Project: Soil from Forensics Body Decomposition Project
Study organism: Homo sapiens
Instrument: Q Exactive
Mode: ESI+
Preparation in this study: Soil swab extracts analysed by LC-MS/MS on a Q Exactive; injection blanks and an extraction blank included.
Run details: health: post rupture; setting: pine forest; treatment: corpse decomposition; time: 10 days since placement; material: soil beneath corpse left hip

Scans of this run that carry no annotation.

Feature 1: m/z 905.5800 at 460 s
peak_mz: 242.2839; 905.5802; 243.2872; 200.2402; 244.2301; 242.2603; 226.9535; 270.3191
abundance: 100; 85; 27; 9; 7; 5; 2; 2

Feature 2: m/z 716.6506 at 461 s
peak_mz: 164.9204; 232.9077; 650.4391; 142.9385; 166.9182; 648.4257; 234.9083; 300.8947; 90.9771; 226.9512; 158.9662; 649.4380; 165.9225; 648.2683; 216.9256; 144.9358; 396.2177; 233.9123; 232.8869
abundance: 100; 48; 41; 18; 18; 11; 9; 7; 7; 6; 4; 4; 3; 3; 3; 3; 2; 2; 2

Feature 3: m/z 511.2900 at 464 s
peak_mz: 142.9385; 200.2372; 339.2891; 90.9772; 340.2919; 80.9484; 81.0705; 158.9642; 155.0099; 95.0858; 83.0861; 144.9341
abundance: 100; 91; 18; 12; 6; 6; 3; 3; 3; 3; 2; 2

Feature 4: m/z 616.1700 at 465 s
peak_mz: 616.1763; 557.1631; 558.1660; 498.1512; 499.1591; 559.1718; 270.3197
abundance: 100; 54; 28; 9; 4; 3; 3

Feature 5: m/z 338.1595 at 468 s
peak_mz: 296.1501; 149.0708; 297.1535; 292.8798; 274.8635; 240.9115; 248.8847; 316.8589; 222.9010; 84.9603; 334.8648; 315.8865; 230.8774; 150.0763; 314.8594; 306.8645; 296.1184; 320.1545; 202.8818; 118.9438; 232.9304; 316.8885; 288.8529
abundance: 100; 30; 23; 19; 16; 16; 8; 7; 7; 7; 6; 6; 5; 5; 5; 5; 4; 4; 4; 3; 3; 2; 2

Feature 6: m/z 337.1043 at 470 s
peak_mz: 337.1042; 296.1501; 149.0709; 290.8771; 272.8720; 274.8689; 292.8741; 213.1134; 315.8860; 314.8604; 246.8877; 308.8091; 84.9602; 164.9504; 248.8883; 314.8219; 297.1581; 150.0760; 326.8224; 124.0883; 228.8803; 262.8862; 230.8774; 298.8280; 295.1701; 232.9300; 200.8840; 118.9435; 136.9540; 318.7939; 296.1190; 302.8216; 290.8457; 214.1178; 148.0880; 251.9276
abundance: 100; 64; 46; 24; 18; 16; 16; 14; 13; 12; 12; 11; 9; 8; 8; 8; 7; 7; 6; 6; 6; 5; 5; 5; 4; 4; 4; 3; 3; 3; 3; 3; 3; 3; 3; 2

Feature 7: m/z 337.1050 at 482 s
peak_mz: 337.1042; 315.8862; 314.8801; 296.1555; 290.8818; 297.8778; 326.8275; 209.1381; 122.8395; 193.9332; 91.9267; 95.0865; 84.9611
abundance: 100; 10; 5; 2; 2; 1; 1; 1; 1; 1; 1; 1; 1

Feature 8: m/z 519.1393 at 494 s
peak_mz: 299.0612; 167.0552; 91.0577; 300.0674; 344.9821; 149.0467; 223.0669; 415.0427; 281.0540; 239.0957; 283.0327; 225.0443; 359.0331; 301.0641; 90.9778; 345.9812; 190.1060; 391.1196; 88.8635
abundance: 100; 46; 31; 26; 21; 21; 12; 12; 11; 11; 10; 6; 5; 5; 5; 4; 3; 3; 3

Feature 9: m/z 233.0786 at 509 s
peak_mz: 113.9640; 233.0818; 84.9602; 210.9515; 131.9742; 211.9297; 204.9361; 224.9019; 207.0567; 99.9884; 193.9324; 158.9294; 176.9400; 228.9639; 163.0294; 88.0226; 117.9987; 194.9466; 102.9714; 105.0350; 227.9408; 222.9467; 211.9456; 196.9070; 189.0452; 166.9829; 182.9176; 214.9200; 217.1084; 184.9322; 179.1084; 188.9274; 193.1354; 201.9465; 120.0455
abundance: 100; 73; 69; 57; 43; 29; 27; 26; 25; 24; 24; 24; 23; 22; 22; 13; 12; 12; 11; 11; 10; 10; 10; 9; 8; 8; 8; 8; 7; 7; 7; 6; 6; 6; 5

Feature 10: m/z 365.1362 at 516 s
peak_mz: 365.1357; 90.9780; 220.9368; 341.8846; 110.9694; 83.0923
abundance: 100; 26; 7; 7; 7; 6

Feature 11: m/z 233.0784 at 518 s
peak_mz: 233.0782; 113.9637; 84.9602; 210.9515; 207.0542; 131.9745; 176.9388; 228.9647; 99.9883; 204.9361; 117.9991; 193.9327; 88.0227; 211.9451; 211.9298; 158.9297; 224.9028; 194.9432; 193.1335; 229.9290; 102.9712; 212.9547; 189.0446; 163.0289; 222.9464; 215.0921; 227.9418; 196.9048; 188.9702; 136.0096; 192.9417; 117.9911; 82.9991
abundance: 100; 81; 79; 54; 46; 46; 42; 38; 33; 33; 32; 28; 27; 26; 25; 24; 23; 15; 11; 11; 10; 10; 10; 10; 9; 9; 8; 7; 7; 6; 6; 5; 5

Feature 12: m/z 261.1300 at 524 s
peak_mz: 261.1310; 238.9297; 256.9400; 237.9090; 84.9609; 149.0251; 120.0821; 256.8848; 238.8962; 155.9759; 116.0538; 255.9198; 251.8619; 107.0870; 203.0719; 90.9776; 84.0459
abundance: 100; 26; 26; 24; 17; 15; 14; 9; 5; 5; 3; 3; 3; 3; 3; 3; 2

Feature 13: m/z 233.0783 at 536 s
peak_mz: 233.0777; 113.9639; 84.9601; 210.9503; 207.0574; 204.9361; 193.9325; 176.9404; 131.9757; 228.9645; 117.9988; 224.9011; 99.9882; 158.9290; 211.9282; 88.0226; 211.9451; 222.9458; 194.9448; 163.0287; 206.9802; 184.9327; 214.9185; 193.1335; 229.9305; 179.1086; 186.9237; 228.9425; 169.9065; 141.8965; 214.0526; 102.9715; 217.1134; 106.0461; 167.0606; 145.1028
abundance: 100; 92; 74; 72; 40; 36; 35; 34; 33; 31; 31; 30; 28; 23; 17; 15; 13; 12; 11; 10; 9; 9; 9; 9; 8; 8; 7; 7; 7; 6; 6; 6; 6; 6; 6; 6
